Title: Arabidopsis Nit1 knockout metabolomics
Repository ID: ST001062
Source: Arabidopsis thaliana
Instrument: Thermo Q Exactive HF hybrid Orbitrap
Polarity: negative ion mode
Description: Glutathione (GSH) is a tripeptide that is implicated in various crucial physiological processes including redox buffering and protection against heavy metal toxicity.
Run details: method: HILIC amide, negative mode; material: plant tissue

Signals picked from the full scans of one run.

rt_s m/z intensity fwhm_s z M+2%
465 154.998 5.0e5 3 1 -
465 103.002 4.4e5 3 - -
465 215.019 3.7e5 3 1 -
465 260.024 3.1e5 2 - -
465 112.987 2.6e5 3 - -
465 277.020 2.3e5 3 - -
465 259.010 2.3e5 3 1 -
465 264.034 1.8e5 5 - -
465 202.035 2.2e6 3 1 -
465 309.119 4.5e5 5 1 -
465 175.035 3.7e5 2 - -
465 132.029 2.4e5 2 - -
466 91.002 1.9e6 7 - -
466 484.026 1.9e5 2 - -
466 130.050 2.4e5 1 - -
467 119.034 6.6e5 2 - -
467 130.050 1.3e6 2 1 -
467 88.039 2.5e5 3 - -
468 134.017 2.7e6 4 - -
468 133.008 5.3e5 4 - -
468 133.007 5.1e5 9 - -
469 161.045 1.0e6 7 1 -
469 119.034 8.4e5 4 1 -
469 89.023 7.1e5 3 - -
469 205.035 4.8e5 6 1 -
470 162.022 4.2e5 2 - -
470 314.088 3.6e5 3 1 -
470 270.098 3.1e5 2 - -
471 89.023 7.0e5 5 - -
471 435.135 5.1e5 2 1 -
471 101.023 4.3e5 2 - -
472 225.004 1.3e6 12 - -
472 133.016 1.2e6 2 - -
472 173.008 1.1e6 2 1 -
472 71.012 6.5e5 3 - -
472 132.986 5.7e5 13 - -
472 174.040 3.1e5 4 - -
473 133.008 5.4e5 6 - -
473 105.018 5.4e5 6 - -
473 101.023 4.8e5 3 - -
473 353.099 3.8e5 2 - -
473 594.169 2.7e5 2 - -
473 523.142 2.6e5 2 - -
473 506.152 2.4e5 2 1 -
473 462.273 1.8e5 2 - -
473 337.078 2.9e5 2 1 -
475 302.970 1.8e5 7 - -
475 289.018 1.2e6 13 - -
475 233.966 1.9e5 13 - -
475 239.974 1.8e5 14 - -
476 89.023 8.0e5 3 - -
477 88.039 4.2e5 2 - -
477 411.079 3.0e5 2 - -
477 91.058 1.0e6 2 - -
477 130.050 7.8e5 1 1 -
477 252.055 2.6e5 2 - -
477 295.067 2.2e5 2 - -
477 269.070 2.0e5 10 - -
478 201.068 3.0e5 2 - -
478 116.927 2.1e5 7 - -
478 163.060 2.1e6 3 1 -
478 71.012 1.9e6 4 1 -
478 130.050 1.6e6 2 1 -
478 112.984 1.1e6 6 - -
478 175.060 6.4e5 3 - -
478 179.001 4.5e5 5 - -
478 211.070 3.5e5 4 - -
478 131.159 2.5e5 4 - -
478 133.435 2.4e5 2 - -
478 198.038 1.9e5 2 - -
479 89.023 2.4e6 3 - -
479 179.055 2.3e6 4 1 -
479 287.052 1.8e6 2 1 -
479 305.045 1.7e6 3 1 -
479 209.030 1.2e6 7 - -
479 207.051 1.1e6 4 1 16
479 294.045 8.5e5 16 - -
479 72.992 8.0e5 4 - -
479 111.019 6.7e5 2 - -
479 163.024 5.1e5 5 - -
479 129.975 4.1e5 5 - -
479 308.992 3.7e5 5 - -
479 117.018 3.0e5 4 - -
479 128.959 2.5e5 15 - -
479 144.029 2.3e5 5 - -
479 202.072 1.9e5 2 - -
480 277.054 2.6e5 11 - -
481 365.070 2.2e5 8 - -
482 159.077 3.9e5 2 - -
483 346.099 2.1e6 3 1 3
483 91.002 2.0e6 15 - -
483 329.109 1.4e6 3 1 -
483 283.104 1.1e6 3 1 -
483 493.178 4.0e5 3 1 -
483 319.080 2.0e5 2 - -
483 452.054 2.4e6 2 1 6
483 435.064 9.1e5 3 1 8
483 599.133 8.5e5 2 1 -
483 101.023 6.7e5 10 1 -
483 523.080 5.3e5 2 1 -
